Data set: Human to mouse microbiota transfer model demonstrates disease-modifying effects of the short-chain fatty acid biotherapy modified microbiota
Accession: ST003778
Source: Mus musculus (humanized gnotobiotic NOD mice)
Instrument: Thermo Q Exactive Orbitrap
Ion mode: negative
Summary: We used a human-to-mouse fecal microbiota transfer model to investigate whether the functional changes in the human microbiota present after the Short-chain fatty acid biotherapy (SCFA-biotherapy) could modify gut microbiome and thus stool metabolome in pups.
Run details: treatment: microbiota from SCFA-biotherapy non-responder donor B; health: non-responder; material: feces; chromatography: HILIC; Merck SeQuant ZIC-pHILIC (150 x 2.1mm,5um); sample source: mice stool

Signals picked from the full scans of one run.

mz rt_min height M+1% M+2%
96.970 17.20 6.2e5 - -
388.183 17.20 3.6e5 - -
260.078 17.20 2.9e5 - -
477.039 17.20 2.8e5 - -
336.094 17.20 2.8e5 - -
389.167 17.21 9.6e5 22 -
419.178 17.21 3.7e5 - -
291.156 17.23 6.9e5 - -
191.020 17.23 6.3e5 - -
400.146 17.24 5.3e5 - -
333.142 17.26 7.1e5 - -
438.125 17.26 4.9e5 - -
304.078 17.26 4.2e5 - -
325.107 17.27 5.5e5 - -
380.077 17.27 3.9e5 29 -
449.188 17.27 3.3e5 - -
348.105 17.29 5.1e5 - -
345.108 17.31 3.4e5 - -
204.913 17.34 2.7e5 - -
189.088 17.34 2.6e5 - -
276.072 17.35 6.5e5 - -
185.009 17.35 6.3e5 10 -
451.191 17.37 1.3e6 - -
827.266 17.37 2.9e5 - -
423.199 17.40 4.3e5 - -
289.140 17.40 3.4e5 - -
275.136 17.41 9.6e5 13 -
351.098 17.43 5.9e5 13 -
398.193 17.43 4.5e5 28 -
226.036 17.43 4.2e5 - -
276.120 17.43 4.2e5 14 -
420.155 17.44 2.1e6 17 -
411.108 17.44 6.2e5 - -
318.095 17.46 3.1e5 - -
359.119 17.48 4.5e5 - -
251.140 17.49 4.6e5 - -
297.120 17.49 3.2e5 - -
190.051 17.52 4.7e5 22 -
278.045 17.54 3.5e5 - -
341.109 17.55 3.0e5 - -
